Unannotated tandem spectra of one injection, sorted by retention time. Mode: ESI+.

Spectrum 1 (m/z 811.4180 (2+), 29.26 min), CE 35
strong (>30%): 680.3815 736.7885 737.4677
medium (5-30%): 666.2319 666.9728 722.8841 723.6193 728.0953 788.5287 793.7435 1066.4220 1164.5061 1165.4987 1166.6042 1222.4412
weak (<5%): 681.4114 995.3892 1065.3409

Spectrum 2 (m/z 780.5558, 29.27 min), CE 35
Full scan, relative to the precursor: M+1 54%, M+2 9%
strong (>30%): 448.6585 500.4092 518.3702 520.2255 697.2946 698.2636 762.4254
medium (5-30%): 372.1522 502.4719 546.5041 552.7845 628.4033 661.8734 699.2341 704.7739 719.5924 748.2334 750.8207

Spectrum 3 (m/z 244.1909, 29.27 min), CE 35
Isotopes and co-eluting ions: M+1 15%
strong (>30%): 226.1531
weak (<5%): 202.1040

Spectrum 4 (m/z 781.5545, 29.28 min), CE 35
strong (>30%): 364.2490 500.3223 607.5096 672.1066 711.2324
medium (5-30%): 232.2158 456.5024 462.3427 503.6996 518.9998 521.8074 538.3263 544.4568 598.3510 625.3426 698.4953 707.9378 763.5429

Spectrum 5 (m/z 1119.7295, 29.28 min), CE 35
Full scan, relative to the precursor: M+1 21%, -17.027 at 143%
strong (>30%): 774.3180 1003.1840 1037.9534 1056.3857

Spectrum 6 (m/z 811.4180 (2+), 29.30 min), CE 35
strong (>30%): 680.5284 736.9157
medium (5-30%): 666.2623 679.9272 722.8352 788.2587 789.0229 793.6265 1066.4644 1164.6664 1165.5621 1222.5371
weak (<5%): 723.5513 728.6025 738.0128 802.1285 995.4134 1166.5649

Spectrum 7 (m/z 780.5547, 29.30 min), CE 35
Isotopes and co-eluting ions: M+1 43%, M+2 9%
strong (>30%): 500.2545 518.3939 618.5493 762.4824
medium (5-30%): 379.3155 405.8198 492.2006 502.2360 520.2668 572.3055 595.9689 597.4113 609.7038 664.2756 697.3286 698.6031 743.2355 745.2744

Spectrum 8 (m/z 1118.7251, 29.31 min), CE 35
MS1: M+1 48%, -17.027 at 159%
strong (>30%): 848.3046 956.2629 972.3218 1093.1174
medium (5-30%): 824.3611 1100.6356

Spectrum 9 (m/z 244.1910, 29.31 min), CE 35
strong (>30%): 226.2614
medium (5-30%): 201.9708 216.0900
weak (<5%): 198.1281 208.1346 209.0885 227.0738

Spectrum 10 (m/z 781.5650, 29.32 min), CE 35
strong (>30%): 501.1306 518.3919 763.0952
medium (5-30%): 344.8896 387.1287 397.0794 406.0130 413.1315 500.4729 519.3696 663.4888 697.8929 707.4228 716.4476 728.4526 745.8063 755.3898 764.5949

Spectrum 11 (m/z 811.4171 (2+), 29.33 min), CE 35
strong (>30%): 680.2823 737.0404
medium (5-30%): 666.1643 666.7948 680.9397 722.8239 723.4990 728.1659 736.4272 737.9401 788.3452 789.1385 793.6044 1066.5243 1164.7272 1165.6069 1166.4814 1222.5427

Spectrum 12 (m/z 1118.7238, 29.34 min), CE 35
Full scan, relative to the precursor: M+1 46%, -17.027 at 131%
strong (>30%): 787.7087 818.4124 938.4601 956.4548 1082.7450 1101.0829
medium (5-30%): 1100.1423

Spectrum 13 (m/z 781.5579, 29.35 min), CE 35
strong (>30%): 501.3382 502.1085 521.3995 698.1815 722.3935 755.0445 762.9625
medium (5-30%): 482.4868 500.5181 503.4531 518.5554 520.2130 593.7620 642.3310 664.3187 699.6430 700.5101 737.2375

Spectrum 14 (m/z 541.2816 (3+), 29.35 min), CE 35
strong (>30%): 736.5380
medium (5-30%): 491.2763 509.6580 525.8137
weak (<5%): 481.9785 497.6910 498.3036 524.6923 529.2669 533.3807 582.6316 626.3179 679.8032 680.4190 737.4233

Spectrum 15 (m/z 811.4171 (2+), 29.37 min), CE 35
strong (>30%): 680.1835 736.7516
medium (5-30%): 666.2244 666.9781 681.0089 722.7531 737.4905 788.4857 793.5850 794.2792 1066.4955 1164.5775 1165.5291 1166.6522 1222.5222
weak (<5%): 723.5096 728.4368 995.4013

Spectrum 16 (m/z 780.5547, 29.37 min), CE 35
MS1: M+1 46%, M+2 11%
strong (>30%): 328.1940 379.2393 461.4337 502.3637 518.4233 520.2598 566.5076 587.9112 597.5906 762.0033
medium (5-30%): 554.6381 582.3820 666.1269 675.5445 682.8576 693.4815 698.5331 729.6990

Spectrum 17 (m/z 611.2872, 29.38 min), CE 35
strong (>30%): 398.2948 399.2886 449.2603 450.2410 579.2812
medium (5-30%): 195.1705 196.2175 236.2036 237.2907 366.2298 367.2335 369.2298 370.2305 397.2585 436.2336 437.1378 438.2706 448.2554

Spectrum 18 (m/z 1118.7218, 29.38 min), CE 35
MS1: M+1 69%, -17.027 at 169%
strong (>30%): 609.3887 793.4660 794.4315 933.6141 1056.8738 1100.2999
medium (5-30%): 549.7212 575.5574 584.1860 682.0695

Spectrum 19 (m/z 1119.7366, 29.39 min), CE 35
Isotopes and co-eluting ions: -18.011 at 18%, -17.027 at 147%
strong (>30%): 510.9974 877.4406
medium (5-30%): 501.5951 671.2955 789.6926

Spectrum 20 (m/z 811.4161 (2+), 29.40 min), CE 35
strong (>30%): 680.2387 736.7614 737.4661
medium (5-30%): 666.2158 680.9886 722.7622 727.9747 788.4825 793.6589 1066.4728 1164.4834 1165.5432 1166.5958 1222.5238
weak (<5%): 666.9186 802.1561 1065.4257 1221.5365

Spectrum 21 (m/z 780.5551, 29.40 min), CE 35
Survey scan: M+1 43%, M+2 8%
strong (>30%): 500.4266 502.3376 518.2938 697.3124 728.6684 746.2924
medium (5-30%): 225.2198 379.0679 509.5721 520.1350 572.4919 580.3629 600.5517 601.5013 617.8571 647.6423 747.3872 761.8860

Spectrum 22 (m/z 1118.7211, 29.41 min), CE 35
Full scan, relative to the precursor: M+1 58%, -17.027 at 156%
strong (>30%): 485.3031 553.3582 741.5740 777.3082 1018.0544 1044.2509

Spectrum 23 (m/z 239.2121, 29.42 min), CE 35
strong (>30%): 132.9823 220.9666
medium (5-30%): 131.0596 157.1541 185.1958 188.0611 192.9209 195.0970 195.9745 198.0613 200.8039 203.0496 211.1990
weak (<5%): 95.9315 182.1359 183.0642 190.9041 215.8337

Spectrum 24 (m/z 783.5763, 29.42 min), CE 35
strong (>30%): 411.3488 499.3284 502.3345 505.2509 517.6143 520.5355 523.2484 569.1916 578.6252 600.4288 606.2540 621.1715 632.4839 687.4061 711.2291 737.2386 749.4514 750.9936

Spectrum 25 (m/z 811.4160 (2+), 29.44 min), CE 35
strong (>30%): 680.5609 736.7837
medium (5-30%): 666.1968 679.9197 722.9474 737.5244 788.5021 793.7051 1065.4747 1066.4420 1164.5720 1165.5543 1166.4790 1222.5094
weak (<5%): 728.3998 801.8566 994.4964 995.4872

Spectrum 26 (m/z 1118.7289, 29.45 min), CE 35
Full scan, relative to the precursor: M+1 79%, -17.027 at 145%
strong (>30%): 714.3076 793.9622 810.2560 956.5557 1031.7037
medium (5-30%): 516.0864

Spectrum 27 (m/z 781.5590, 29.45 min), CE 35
strong (>30%): 425.3265 443.1876 500.3787 501.3325 502.5302 518.4739 521.5560 556.1385 570.3655 574.2505 639.2297 650.9822 652.4265 655.0959 683.7202 698.2333 751.1675 763.3237

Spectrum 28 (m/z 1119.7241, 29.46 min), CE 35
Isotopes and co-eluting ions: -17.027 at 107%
strong (>30%): 583.7028 795.1232 957.2015 1023.8602

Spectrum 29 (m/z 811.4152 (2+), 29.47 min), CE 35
strong (>30%): 680.3638 736.7589 737.4837
medium (5-30%): 666.5282 722.8342 788.5197 793.6618 802.1032 1066.5068 1164.5623 1165.5533 1166.6528 1221.5767 1222.5789
weak (<5%): 723.6599 727.7529 1065.6479 1223.5660

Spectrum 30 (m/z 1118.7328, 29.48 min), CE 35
strong (>30%): 797.7791 857.6766 1009.9163
medium (5-30%): 956.5319

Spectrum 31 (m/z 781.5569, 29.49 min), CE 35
strong (>30%): 500.4689 501.4506 502.8733 520.0876 571.8600 572.5460 721.0639
medium (5-30%): 307.0904 485.2986 538.8065 582.5064 597.5573 619.4243 634.0334 671.5430 697.5953 735.6403 762.4471

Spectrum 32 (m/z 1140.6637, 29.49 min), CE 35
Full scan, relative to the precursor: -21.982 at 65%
strong (>30%): 1082.4954 1122.5344
weak (<5%): 1011.5084 1054.5864 1083.4419 1112.6340 1123.6597

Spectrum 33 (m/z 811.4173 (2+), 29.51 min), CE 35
strong (>30%): 680.3167 736.7928 737.4501
medium (5-30%): 666.5801 681.0698 722.9445 728.4368 788.6976 793.5364 1065.4099 1066.5126 1164.5018 1165.5020 1166.6340 1222.4773
weak (<5%): 665.7276 788.0737 995.5267

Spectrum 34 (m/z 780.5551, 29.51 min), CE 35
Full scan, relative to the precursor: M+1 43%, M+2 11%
strong (>30%): 483.0822 500.5084 502.3875 518.3752 520.3563 597.4129 639.4750 697.4955 762.6069
medium (5-30%): 524.3509 528.1690 617.5699 620.3574 662.5129 679.3688 682.5623 698.8600 766.0237

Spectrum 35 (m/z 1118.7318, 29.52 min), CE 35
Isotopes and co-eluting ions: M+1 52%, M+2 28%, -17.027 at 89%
strong (>30%): 1035.6174

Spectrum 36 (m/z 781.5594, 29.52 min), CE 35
strong (>30%): 365.0854 501.2519 548.7631 572.4791 598.3317 651.1561 698.4014 737.1835 763.1957
medium (5-30%): 503.4200 520.4806 527.2898 632.3450 660.3555 672.9584 729.2350 745.6151 754.0592

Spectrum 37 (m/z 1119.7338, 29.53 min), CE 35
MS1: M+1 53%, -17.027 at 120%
strong (>30%): 795.4939

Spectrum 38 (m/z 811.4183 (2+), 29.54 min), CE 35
strong (>30%): 680.2522 736.7664 737.4837
medium (5-30%): 666.2423 666.9988 680.9849 722.8295 728.0659 788.3403 789.0001 794.0529 802.0469 1066.4802 1164.5283 1165.5093 1166.6472 1222.5442
weak (<5%): 1223.5806

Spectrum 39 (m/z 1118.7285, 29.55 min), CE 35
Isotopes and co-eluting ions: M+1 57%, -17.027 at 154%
strong (>30%): 724.3065 732.4179 1012.2627 1034.8203 1086.2568 1100.6346 1101.6985
medium (5-30%): 963.5525

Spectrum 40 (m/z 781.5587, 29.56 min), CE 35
strong (>30%): 308.0541 453.0456 500.3351 501.3880 502.4756 519.4363 520.8525 562.5058 598.5287 601.1484 619.2357 659.5005 698.2092 732.1564 745.3586 749.3027 764.8630
medium (5-30%): 699.5081

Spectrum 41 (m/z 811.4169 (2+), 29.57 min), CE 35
strong (>30%): 680.4297 736.9678
medium (5-30%): 666.6842 722.8737 728.0310 738.0408 788.3004 789.0605 793.7765 1066.4595 1164.6425 1165.5925 1222.5303
weak (<5%): 665.9769 802.0689 994.5974 1065.4556 1166.5814

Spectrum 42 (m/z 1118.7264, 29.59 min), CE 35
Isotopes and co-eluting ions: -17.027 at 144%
strong (>30%): 879.4098 1093.8727
medium (5-30%): 576.3578 666.4399

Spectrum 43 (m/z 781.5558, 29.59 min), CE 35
strong (>30%): 500.2315 678.3546 707.9300 755.2173 763.3230 769.2195
medium (5-30%): 497.2720 501.5051 512.1840 518.6812 582.2095 613.8207 619.6272 663.5703 697.3835 735.0878 752.7481 764.2079

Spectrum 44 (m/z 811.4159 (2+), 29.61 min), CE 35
strong (>30%): 680.3734 736.9285
medium (5-30%): 666.1960 723.0214 728.1254 788.2957 789.1027 793.6058 1066.4762 1164.5157 1165.5237 1166.6204 1222.5289
weak (<5%): 666.9024 681.3835 737.8967 802.0424 1065.3678

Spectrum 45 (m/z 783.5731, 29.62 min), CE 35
strong (>30%): 519.2917 520.2202 624.5417 717.7907 751.5544 765.2850
medium (5-30%): 303.2197 375.0983 419.4360 521.5824 524.7074 543.1248 560.6495 565.7126 568.3360 571.4166 621.0615 626.2834

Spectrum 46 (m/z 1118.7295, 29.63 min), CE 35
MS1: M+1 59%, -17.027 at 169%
strong (>30%): 891.2644 989.5886 992.1355 1090.1228 1100.9595
medium (5-30%): 738.0363 868.7893 1072.4299

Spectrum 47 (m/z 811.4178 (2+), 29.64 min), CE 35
strong (>30%): 680.2305 736.7876 737.5444
medium (5-30%): 666.2193 680.9667 722.7895 723.5193 788.3939 789.1820 794.0570 1066.4724 1164.4862 1165.5076 1166.5698 1222.5398
weak (<5%): 727.7292 793.2207 995.5464

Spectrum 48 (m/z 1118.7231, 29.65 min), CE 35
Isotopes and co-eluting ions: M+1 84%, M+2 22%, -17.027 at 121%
strong (>30%): 589.4105 635.5981 777.0912 816.8334 939.3822 971.5585 1029.4744

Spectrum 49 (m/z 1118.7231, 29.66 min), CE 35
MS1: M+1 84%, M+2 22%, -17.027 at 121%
strong (>30%): 795.2377 892.3163 898.1678 1042.5909 1067.8157 1099.1099 1100.3779
medium (5-30%): 485.2401 559.2898 582.1976 882.1567

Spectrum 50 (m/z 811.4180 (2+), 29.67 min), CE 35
strong (>30%): 680.3467 736.9611
medium (5-30%): 666.5334 722.9860 788.3799 789.0938 793.5686 1066.4574 1164.5002 1165.5134
weak (<5%): 728.5734 737.9623 995.4011 1065.4188 1166.5374 1221.5740 1222.5669 1223.5295

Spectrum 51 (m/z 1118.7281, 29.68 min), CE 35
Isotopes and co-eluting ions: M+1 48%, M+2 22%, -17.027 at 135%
strong (>30%): 670.7104 681.1534 864.2589 938.1539
medium (5-30%): 428.1775 881.6685

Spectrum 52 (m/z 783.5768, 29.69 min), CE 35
strong (>30%): 502.3927 521.4369 562.2704 585.6441 600.3163 694.7510 700.9744 721.2383 747.0046 765.2855
medium (5-30%): 363.4215 391.3864 463.0814 543.9994 602.8672 625.2808 642.2384 668.9142

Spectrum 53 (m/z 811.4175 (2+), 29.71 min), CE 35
strong (>30%): 680.3592 736.9103
medium (5-30%): 666.2341 722.7527 788.3245 788.9537 793.7600 1066.4889 1164.5637 1165.5282 1222.5745
weak (<5%): 666.8416 723.5278 728.1809 737.9539 1065.5720 1067.4968 1166.5229

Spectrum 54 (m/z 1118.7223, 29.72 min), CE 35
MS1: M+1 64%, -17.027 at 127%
strong (>30%): 656.2306 836.5375 935.3290
medium (5-30%): 494.9680 638.3415 688.6324 873.2750 1076.5776 1086.1042

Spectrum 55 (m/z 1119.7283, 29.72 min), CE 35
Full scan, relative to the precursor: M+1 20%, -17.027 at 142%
strong (>30%): 665.5356 742.2484 858.3247 940.0042 1050.5918

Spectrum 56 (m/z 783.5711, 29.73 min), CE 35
strong (>30%): 502.3808 503.4581 559.0887 644.3176 652.4576 671.3110 700.7774 739.2641 756.4015 765.1845
medium (5-30%): 442.3726 473.1229 477.3627 603.0641 621.1555 637.2646 654.0464 708.2901

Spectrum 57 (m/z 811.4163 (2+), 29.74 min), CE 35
strong (>30%): 680.4074 736.9286
medium (5-30%): 666.5695 723.0770 788.2607 789.0391 793.6016 1066.5123 1164.5061 1165.5322 1166.4601 1222.6144
weak (<5%): 665.9131 727.7751 737.9738 802.0720 995.4265 1065.6566

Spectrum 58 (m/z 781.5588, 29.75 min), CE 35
strong (>30%): 443.1726 476.9694 500.3390 501.2396 521.4866 596.0812 668.8400 683.4266 691.5030 731.4158 744.5304
medium (5-30%): 502.2258 503.1182 574.2462 671.5522 756.3027 763.4568 771.8110

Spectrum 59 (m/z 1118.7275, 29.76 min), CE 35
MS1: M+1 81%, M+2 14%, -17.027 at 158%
strong (>30%): 648.3445 713.2032 758.4392 910.3922 920.4839

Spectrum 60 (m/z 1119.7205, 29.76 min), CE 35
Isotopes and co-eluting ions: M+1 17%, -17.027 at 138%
strong (>30%): 422.1957 520.6288 624.4883 665.2693 1033.2830

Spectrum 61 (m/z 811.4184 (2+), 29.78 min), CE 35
strong (>30%): 680.2480 736.8016 737.4684
medium (5-30%): 666.2425 667.1204 680.9742 722.7739 728.0877 788.3468 788.9983 793.5903 1066.4795 1164.5525 1165.4976 1166.5681 1222.5665
weak (<5%): 802.0989 1065.4468

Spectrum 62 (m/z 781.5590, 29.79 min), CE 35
strong (>30%): 500.5501 502.4314 503.4986 520.1064 609.0972 698.4938 738.4138 745.2188 762.9575
medium (5-30%): 464.1279 521.3433 615.9803 649.1646 667.6995 680.2471 737.2837 763.6190 764.5065

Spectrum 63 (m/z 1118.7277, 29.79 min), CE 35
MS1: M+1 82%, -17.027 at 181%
strong (>30%): 742.4855 1086.1804
medium (5-30%): 652.3859 668.6373 709.1505 793.8600 827.2592 884.5386 956.9358 1059.4045 1074.4158

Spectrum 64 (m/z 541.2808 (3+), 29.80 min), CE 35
strong (>30%): 736.5153
medium (5-30%): 491.3483 509.7003
weak (<5%): 453.6159 456.2402 481.9998 497.8561 524.7582 525.6154 529.4042 582.8769 626.2308 679.7661 680.4926 737.4979 808.3798

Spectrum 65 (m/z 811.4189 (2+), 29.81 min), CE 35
strong (>30%): 680.2262 736.9818
medium (5-30%): 666.2137 667.0547 680.9778 722.8020 727.9470 736.3035 737.9520 788.3080 789.0659 793.6852 1066.4830 1164.5208 1165.5504 1166.5132 1222.4626
weak (<5%): 995.4576

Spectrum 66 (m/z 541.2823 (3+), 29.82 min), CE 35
strong (>30%): 736.5536
medium (5-30%): 491.3707 509.6650
weak (<5%): 456.2789 474.8570 482.0359 497.8609 504.2509 525.0355 525.7261 529.2441 582.8054 626.3705 680.1495

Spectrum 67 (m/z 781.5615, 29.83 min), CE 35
strong (>30%): 500.1387 503.3271 513.2133 518.5965 621.0974 663.4208 665.5408 699.7102 763.1786 764.0451
medium (5-30%): 587.5273 597.2963 598.5394 619.6199 664.0786 683.1388 698.4305 700.5756

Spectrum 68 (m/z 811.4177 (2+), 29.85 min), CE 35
strong (>30%): 680.1987 736.7774 737.4556
medium (5-30%): 666.2264 680.9706 722.7999 723.5473 728.0914 788.3292 789.0636 793.7128 1065.3718 1066.4254 1164.5421 1165.5693 1166.4800 1222.5679
weak (<5%): 802.1000

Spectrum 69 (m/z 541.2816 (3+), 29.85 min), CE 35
strong (>30%): 736.5275
medium (5-30%): 491.3996 509.6315
weak (<5%): 404.8696 497.9287 524.8093 525.7584 582.9697 626.3849 679.8019 680.4863 737.4944 808.4194 1221.5413

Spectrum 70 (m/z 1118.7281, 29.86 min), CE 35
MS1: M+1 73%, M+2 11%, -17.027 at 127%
strong (>30%): 793.9971 1086.1694 1097.0817 1100.5715
medium (5-30%): 798.4347 938.3826 956.2479 995.3077 1084.2964

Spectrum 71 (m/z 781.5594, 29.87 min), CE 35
strong (>30%): 518.2574 553.4938 605.2825 621.3918 763.1948
medium (5-30%): 393.2493 500.1339 502.2996 519.5494 520.7944 572.4623 583.4246 584.3820 625.2061 684.4318 698.4063 703.3919 745.3515

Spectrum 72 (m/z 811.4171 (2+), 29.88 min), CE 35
strong (>30%): 680.2122 736.7685
medium (5-30%): 665.8591 666.6689 680.9432 722.7432 728.0408 737.4852 788.6348 793.6743 1066.4302 1164.5065 1165.5229 1222.5621
weak (<5%): 723.4305 995.4702 1065.4141 1166.5144

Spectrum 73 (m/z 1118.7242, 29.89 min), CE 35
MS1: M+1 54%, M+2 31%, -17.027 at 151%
strong (>30%): 349.0471 669.4250 775.9183 919.1149 955.5972 1032.2236 1033.7201 1060.7380 1068.1577 1087.1736
medium (5-30%): 956.3439 1100.3854

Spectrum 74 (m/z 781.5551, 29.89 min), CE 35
strong (>30%): 500.2424 502.3710 503.4012 518.5374 520.4739 521.5189 642.3497 699.7898 726.9121 735.3062 739.2847 762.9932 764.1160
medium (5-30%): 428.1274 486.8143 519.4252 597.9931 682.9546

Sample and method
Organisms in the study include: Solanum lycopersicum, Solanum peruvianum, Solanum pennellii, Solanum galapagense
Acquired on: LTQ-FT (Thermo Fisher Scientific)
This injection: organism: Solanum lycopersicum; cultivar: Furikoma; tissue: fruit
Project: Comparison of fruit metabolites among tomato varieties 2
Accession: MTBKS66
